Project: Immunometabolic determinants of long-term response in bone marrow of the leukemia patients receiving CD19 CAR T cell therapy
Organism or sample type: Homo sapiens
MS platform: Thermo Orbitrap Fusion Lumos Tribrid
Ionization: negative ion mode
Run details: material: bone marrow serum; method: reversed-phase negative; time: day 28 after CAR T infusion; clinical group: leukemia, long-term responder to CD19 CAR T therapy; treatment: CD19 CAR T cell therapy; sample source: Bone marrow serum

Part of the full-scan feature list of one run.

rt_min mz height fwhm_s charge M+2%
1.70 154.9739 1.9e5 6 - -
1.71 309.9012 2.3e5 5 - -
1.71 303.9136 2.0e5 6 - -
1.71 217.8656 1.9e5 5 - -
1.71 333.8386 1.9e5 5 - -
1.72 225.8974 4.8e5 6 - -
1.72 145.9309 4.6e5 15 - -
1.72 188.0565 1.9e5 3 - -
1.72 160.9128 1.8e5 6 - -
1.72 146.9386 1.8e5 6 - -
1.72 190.9286 1.7e5 6 - -
1.73 188.9077 6.9e5 6 - -
1.73 207.8368 5.7e5 6 - -
1.73 205.8397 5.6e5 6 - -
1.73 174.9561 4.6e5 6 - -
1.73 196.9411 4.1e5 7 - -
1.73 197.9402 3.6e5 7 - -
1.73 215.8685 3.0e5 5 - -
1.73 190.9047 2.7e5 6 - -
1.73 231.8848 1.8e5 7 - -
1.73 127.8702 1.8e5 6 - -
1.73 132.9178 1.8e5 6 - -
1.74 172.9372 5.5e5 7 - -
1.74 207.9312 5.0e5 7 - -
1.74 200.9332 2.6e5 13 - -
1.74 199.9362 2.5e5 12 - -
1.74 219.8455 2.5e5 6 - -
1.74 125.8732 2.4e5 6 - -
1.74 142.9466 2.1e5 7 - -
1.74 248.9189 1.8e5 6 - -
1.74 209.8338 1.8e5 5 - -
1.75 112.9903 8.9e5 5 - -
1.75 170.9416 6.3e5 13 - -
1.75 201.8021 4.6e5 10 - -
1.75 112.9916 4.2e5 5 - -
1.75 259.8162 2.4e5 6 - -
1.75 164.8362 2.2e5 6 - -
1.75 112.9946 2.1e5 8 - -
1.75 239.9032 1.8e5 6 - -
1.75 221.8425 1.8e5 6 - -
1.75 320.0626 1.1e6 4 1 -
1.75 302.0520 7.8e5 4 1 -
1.75 342.0444 4.1e5 4 1 -
1.75 193.8157 2.3e5 10 - -
1.75 240.0514 1.7e5 4 - -
1.77 265.9668 1.3e6 7 - -
1.77 179.0031 6.4e5 8 - -
1.77 189.0319 5.7e5 7 - -
1.77 255.9381 4.2e5 7 - -
1.77 181.0002 2.3e5 7 - -
1.78 339.0786 4.5e5 6 1 -
1.78 220.9454 3.6e5 6 - -
1.78 257.0194 2.9e5 5 - -
1.78 335.0536 2.8e5 6 - -
1.78 143.0264 2.5e5 6 - -
1.78 296.9646 2.4e5 4 - -
1.78 117.0192 2.3e5 3 - -
1.78 391.9903 2.2e5 6 - -
1.79 210.9404 3.0e5 7 - -
1.79 361.0134 2.9e5 5 - -
1.79 235.0373 1.9e5 4 - -
1.80 102.0276 9.3e5 4 - -
1.80 202.9779 9.1e5 5 - -
1.80 440.0417 9.0e5 4 1 -
1.80 239.9437 7.6e5 4 1 33
1.80 331.9845 6.3e5 4 - -
1.80 309.0422 5.7e5 5 1 -
1.80 303.0268 5.6e5 4 - -
1.80 203.9669 5.4e5 4 - -
1.80 471.0392 5.3e5 4 1 -
1.80 267.0542 5.2e5 4 1 -
1.80 479.9869 5.2e5 4 1 -
1.80 462.0237 5.2e5 4 1 -
1.80 297.0151 5.2e5 4 - -
1.80 409.1122 5.1e5 4 - -
1.80 281.0430 4.5e5 4 - -
1.80 200.9824 4.1e5 4 - -
1.80 304.0276 4.0e5 4 - -
1.80 403.0952 3.8e5 4 1 -
1.80 353.9665 3.7e5 5 - -
1.80 249.9034 3.3e5 5 - -
1.80 299.0160 3.2e5 4 - -
1.80 318.9976 3.1e5 4 - -
1.80 279.8905 2.9e5 5 - -
1.80 294.0125 2.9e5 4 - -
1.80 227.9812 2.9e5 7 - -
1.80 489.0027 2.8e5 4 1 -
1.80 325.0103 2.4e5 4 - -
1.80 281.0520 2.2e5 4 - -
1.80 326.0094 2.0e5 5 - -
1.80 243.9140 1.9e5 5 - -
1.80 510.9848 1.9e5 4 - -
1.80 320.9980 1.9e5 4 - -
1.80 136.8917 1.8e5 4 - -
1.80 624.0208 1.7e5 3 - -
1.80 415.9575 1.7e5 4 - -
1.81 218.9484 8.8e5 6 - -
1.81 271.9233 6.7e5 5 - -
1.81 280.9390 6.1e5 5 - -
1.81 264.0718 4.8e5 4 - -
1.81 260.9622 4.3e5 6 1 -
1.81 262.9757 3.4e5 6 - -
1.81 302.9211 3.3e5 6 - -
1.81 153.8686 3.0e5 14 - -
1.81 295.0016 2.4e5 4 - -
1.81 333.9816 2.2e5 4 - -
1.81 304.0173 1.8e5 3 - -
1.81 446.9553 1.8e5 4 - -
1.82 119.0321 4.3e5 3 - -
1.82 226.9818 2.2e5 3 - -
1.82 300.9983 1.9e5 3 - -
1.82 278.9594 1.8e5 6 - -
1.83 261.0530 3.7e5 3 - -
1.83 204.9968 2.6e5 7 - -
1.83 291.9827 1.9e5 3 - -
1.84 211.0139 3.4e5 5 - -
1.85 314.0665 5.5e5 5 1 -
1.86 117.9287 5.2e5 65 - -
1.87 412.0613 1.7e5 3 - -
1.88 289.9821 6.0e5 4 1 17
1.88 173.0092 4.2e5 5 - -
1.88 196.8853 2.9e5 26 - -
1.88 273.9967 2.8e5 4 - -
1.88 154.9188 2.1e5 19 - -
1.88 258.0263 2.1e5 3 - -
1.88 357.9695 1.9e5 3 - -
1.88 129.0194 1.9e5 7 - -
1.88 238.0201 1.9e5 4 - -
1.88 275.0097 1.8e5 3 - -
1.88 352.0130 1.8e5 3 - -
1.89 164.9475 2.9e5 27 - -
1.89 216.9094 2.9e5 19 - -
1.90 160.8422 7.2e5 14 - -
1.91 186.9294 1.7e5 32 - -
1.92 257.8192 1.2e6 12 - -
1.92 255.8223 1.2e6 12 - -
1.92 204.8928 1.1e6 10 - -
1.92 215.8685 7.7e5 7 - -
1.92 188.9077 6.2e5 12 - -
1.92 225.8974 6.0e5 10 - -
1.92 125.8732 5.6e5 9 - -
1.92 157.8631 4.3e5 11 - -
1.92 209.8338 4.1e5 7 - -
1.92 221.8425 3.7e5 9 - -
1.92 127.8703 3.1e5 9 - -
1.92 144.9235 2.1e5 45 - -
1.92 265.8509 1.9e5 9 - -
1.92 227.8945 1.9e5 10 - -
1.92 179.8412 1.7e5 9 - -
1.93 217.8656 4.7e5 7 - -
1.93 272.8802 2.2e5 9 - -
1.94 135.9021 2.4e5 10 - -
1.95 219.8455 5.7e5 9 - -
1.95 241.8827 5.5e5 12 - -
1.95 159.8602 2.6e5 11 - -
1.95 315.8641 2.4e5 10 - -
1.95 213.8890 1.9e5 10 - -
1.96 259.8162 3.9e5 12 - -
1.96 190.9047 2.7e5 11 - -
1.96 164.8362 2.3e5 14 - -
1.97 162.8392 7.0e5 13 - -
1.97 162.8935 2.2e5 229 - -
2.00 130.0510 6.2e5 4 1 -
2.01 247.9625 1.1e6 4 1 -
2.01 210.9727 9.3e5 4 - -
2.01 260.0234 7.3e5 6 1 5
2.01 185.9626 5.4e5 4 - -
2.01 237.9337 5.3e5 4 - -
2.01 287.9162 2.3e5 3 - -
2.01 219.0091 2.1e5 4 - -
2.01 253.9190 2.1e5 4 - -
2.02 171.0276 7.7e5 5 1 -
2.02 224.0790 7.1e5 5 1 -
2.02 297.0097 4.0e5 3 - -
2.02 202.9652 3.4e5 4 - -
2.02 103.0401 2.8e5 4 - -
2.02 259.9989 2.6e5 3 - -
2.02 232.9980 1.9e5 4 - -
2.03 290.9293 2.2e5 7 - -
2.03 376.0188 2.0e5 4 1 18
2.03 160.9988 1.7e5 4 - -
2.05 296.0620 5.2e5 4 1 23
2.05 333.0519 2.1e5 4 - -
2.05 287.0462 2.0e5 4 - -
2.06 357.9695 3.4e5 6 - -
2.06 379.0509 2.3e5 5 1 -
2.06 215.0327 2.2e5 6 - -
2.06 363.1074 2.2e5 4 - -
2.07 412.0612 8.8e5 4 1 -
2.07 369.1147 7.1e5 4 1 7
2.07 256.0307 6.2e5 5 - -
2.07 258.0263 6.1e5 5 1 -
2.07 273.9968 5.8e5 5 1 39
2.07 238.0201 5.6e5 5 - -
2.07 130.0873 5.5e5 5 1 -
2.07 360.0991 5.0e5 4 1 -
2.07 282.0301 4.6e5 5 - -
2.07 276.0175 4.6e5 5 1 19
2.07 283.0294 4.1e5 5 - -
2.07 406.1048 4.0e5 3 1 -
2.07 352.0131 3.7e5 5 1 -
2.07 334.0082 3.3e5 5 1 11
2.07 123.9464 3.2e5 4 - -
2.07 275.0098 2.8e5 6 - -
2.07 231.0200 2.3e5 4 - -
2.07 491.1939 2.1e5 3 - -
2.07 141.9126 1.8e5 4 - -
2.07 198.0748 1.8e5 5 - -
2.07 255.9601 1.7e5 4 - -
2.09 326.9719 2.0e5 8 - -
2.14 195.8111 1.1e6 24 1 -
2.14 257.8193 7.5e5 28 - -
2.14 255.8223 7.4e5 28 - -
2.14 241.8827 4.0e5 22 - -
2.14 115.9207 3.5e5 44 - -
2.14 100.9336 2.5e5 45 - -
2.14 259.8162 2.5e5 28 - -
2.15 215.8685 7.5e5 27 - -
2.15 265.8510 2.1e5 28 - -
2.16 219.8455 5.1e5 28 - -
2.18 272.8803 1.8e5 28 - -
2.19 205.8398 1.0e6 25 - -
2.19 207.8368 9.9e5 25 - -
2.19 199.8050 6.5e5 24 - -
2.21 221.8426 3.4e5 28 - -
2.26 227.9050 8.2e5 4 - -
2.26 210.9727 7.0e5 4 - -
2.26 247.9626 6.7e5 4 1 -
2.26 229.9020 5.2e5 4 - -
2.26 171.0276 4.0e5 4 - -
2.26 267.0735 3.3e5 5 1 -
2.26 237.9337 2.7e5 4 - -
2.26 185.9626 2.1e5 4 - -
2.34 188.9077 6.2e5 30 - -
2.34 225.8974 6.1e5 29 - -
2.34 217.8656 4.9e5 27 - -
2.34 209.8338 3.4e5 25 - -
2.34 352.8539 2.1e5 29 - -
2.34 160.9128 1.8e5 30 - -
2.35 229.8743 2.2e5 28 - -
2.40 227.8945 2.0e5 29 - -
2.51 224.8613 1.7e5 30 - -
2.60 185.9626 4.0e5 8 - -
2.60 259.9989 1.2e6 4 1 -
2.60 103.0401 1.2e6 5 1 4
2.60 271.9994 1.0e6 5 1 -
2.60 247.9626 7.3e5 6 1 -
2.60 284.9732 7.1e5 6 1 25
2.60 227.9050 5.5e5 7 - -
2.60 160.9988 4.9e5 5 - -
2.60 232.9980 4.6e5 7 1 -
2.60 271.0103 4.3e5 4 1 -
2.60 229.9020 3.9e5 6 - -
2.60 258.9739 3.5e5 6 - -
2.60 377.0336 3.2e5 4 1 -
2.60 355.0516 3.1e5 3 1 -
2.60 202.9649 3.0e5 5 - -
2.60 231.0455 3.0e5 4 - -
2.60 346.9922 2.9e5 4 1 -
2.60 288.9503 2.7e5 6 1 -
2.60 291.0400 2.5e5 4 - -
2.60 208.9774 2.3e5 6 - -
2.60 182.9779 2.1e5 6 - -
2.60 209.9765 2.1e5 6 - -
2.60 222.9895 2.0e5 5 - -
2.60 184.9736 1.8e5 6 - -
2.60 364.9110 1.7e5 6 - -
2.60 162.9958 1.7e5 6 - -
2.61 219.0091 2.1e5 7 - -
2.61 237.9336 1.8e5 6 - -
2.62 200.9440 1.8e5 6 - -
2.71 215.8686 6.0e5 83 - -
2.71 219.8456 3.9e5 84 - -
2.71 229.8744 2.7e5 86 - -
2.72 221.8426 2.6e5 86 - -
2.77 265.8510 1.8e5 85 - -
2.78 217.8656 3.8e5 83 - -
2.85 209.8338 2.5e5 76 - -
2.86 197.8082 9.2e5 26 - -
2.86 205.8398 8.0e5 66 - -
2.86 207.8368 7.6e5 66 - -
2.86 195.8112 7.3e5 26 - -
2.86 199.8050 4.1e5 38 - -
2.86 190.9047 2.6e5 88 - -
2.88 207.9312 7.7e5 123 1 -
2.88 239.9032 4.5e5 90 - -
2.92 383.8516 1.8e5 86 - -
3.20 190.9286 4.2e5 123 - -
3.48 178.9779 4.5e5 281 1 -
3.48 315.8642 4.4e5 89 - -
3.48 146.9386 3.8e5 124 - -
3.48 266.9238 1.8e5 90 - -
3.56 278.8742 3.6e5 90 - -
3.56 334.9116 2.7e5 88 - -
3.56 328.8947 2.1e5 88 1 -
3.58 416.1795 1.7e5 6 - -
3.66 196.9573 2.1e5 91 - -
3.86 365.1356 1.9e5 6 1 -
4.00 170.8334 1.7e5 122 - -
4.01 268.9783 4.4e5 11 1 8
4.01 183.0276 3.4e5 11 - -
4.15 293.0142 4.7e5 8 1 7
4.15 117.0557 4.3e5 7 - -
4.15 368.9955 3.9e5 10 1 -
4.15 290.0153 3.3e5 9 - -
4.15 367.9925 3.0e5 10 - -
4.15 308.9946 1.9e5 10 - -
4.16 233.0626 5.6e5 8 1 -
4.16 429.0722 4.8e5 5 - -
4.16 232.0592 4.5e5 8 - -
4.16 292.0109 3.7e5 9 - -
4.16 291.0185 3.6e5 9 1 -
4.16 273.0077 3.5e5 9 1 7
4.16 272.0044 2.9e5 9 - -
4.16 294.0299 2.8e5 8 - -
4.16 387.0008 2.8e5 11 - -
4.16 311.0055 2.7e5 10 - -
4.16 310.0004 2.1e5 10 - -
4.17 164.0718 1.2e6 6 - -
4.17 438.0873 9.6e5 6 - -
4.17 439.0903 6.7e5 6 1 7
4.17 437.0844 4.0e5 6 - -
4.17 295.0332 3.2e5 8 - -
4.17 317.0168 3.1e5 9 - -
4.17 316.0149 2.6e5 9 - -
4.17 506.0746 2.1e5 6 - -
4.18 430.0768 4.3e5 6 1 21
4.18 475.0769 2.4e5 6 - -
4.18 558.1639 2.0e5 5 1 13
4.18 446.1237 1.9e5 6 - -
4.18 308.9846 1.9e5 10 - -
4.18 476.0802 1.7e5 6 1 -
4.19 385.9977 2.2e5 11 - -
4.51 215.8686 3.8e5 88 - -
4.51 217.8656 2.4e5 88 - -
4.82 188.9077 6.7e5 89 - -
4.82 197.8082 5.7e5 53 - -
4.82 205.8398 5.3e5 56 - -
4.82 207.8368 5.0e5 56 - -
4.82 162.8392 4.8e5 91 - -
4.82 195.8112 4.5e5 43 - -
4.82 199.8050 2.6e5 30 - -
4.82 190.9047 2.5e5 90 - -
4.82 125.8732 2.1e5 90 - -
4.85 278.8742 4.3e5 89 - -
4.85 144.9424 2.9e5 219 - -
4.85 116.9473 2.4e5 219 - -
4.90 196.9413 1.1e6 94 - -
4.97 352.8749 2.6e5 89 - -
4.98 114.9517 9.3e5 221 - -
4.98 142.9466 6.0e5 94 - -
4.98 315.8642 3.9e5 89 - -
5.09 199.9363 6.5e5 94 - -
5.09 168.9463 1.7e5 96 - -
5.10 197.9404 1.0e6 94 - -
5.10 248.9189 7.7e5 91 - -
5.10 200.9332 7.2e5 94 - -
5.10 154.9466 3.7e5 94 - -
5.10 171.9413 2.4e5 96 - -
5.11 225.8975 3.6e5 91 - -
5.11 266.9239 1.9e5 90 - -
5.13 202.9133 4.6e5 90 - -
5.13 587.1264 4.3e5 2 1 -
5.13 328.8947 2.5e5 89 - -
5.15 571.1311 2.2e5 2 - -
5.17 293.1146 1.8e5 3 1 -
5.24 196.9573 2.2e5 90 - -
5.24 220.9240 1.8e5 90 - -
5.28 611.1378 4.2e5 2 1 -
5.30 309.1095 4.1e5 3 1 -
5.32 627.1327 4.1e5 2 1 -
5.38 158.0824 1.7e5 4 - -
5.43 117.0557 2.5e5 4 - -
5.43 245.1144 2.2e5 3 - -
5.43 227.1039 1.7e5 3 - -
5.46 334.9116 2.9e5 89 - -
5.50 756.4020 2.0e5 2 - -
5.55 218.1034 7.4e5 3 - -
5.57 382.1007 2.9e5 2 - -
5.60 219.8456 3.1e5 88 - -
5.60 277.1193 1.9e5 4 1 -
5.63 160.8422 4.6e5 91 - -
5.63 255.8223 4.3e5 87 - -
5.63 257.8193 3.7e5 88 - -
5.63 221.8426 2.1e5 87 - -
5.63 170.8334 1.9e5 90 - -
5.64 239.9032 4.1e5 92 - -
5.64 513.1956 1.8e5 3 - -
5.65 256.9553 3.2e5 91 - -
5.65 229.8744 2.2e5 89 - -
5.70 693.8019 2.7e5 2 2 -
5.71 216.9809 2.9e5 6 - -
5.71 243.9176 1.8e5 3 - -
5.71 325.0411 7.9e5 3 1 -
5.71 247.0137 5.2e5 4 - -
5.71 175.0143 3.4e5 4 - -
5.71 241.9207 2.7e5 3 - -
5.71 272.9896 2.6e5 4 - -
5.71 302.9659 2.3e5 4 - -
5.71 233.0248 2.2e5 3 - -
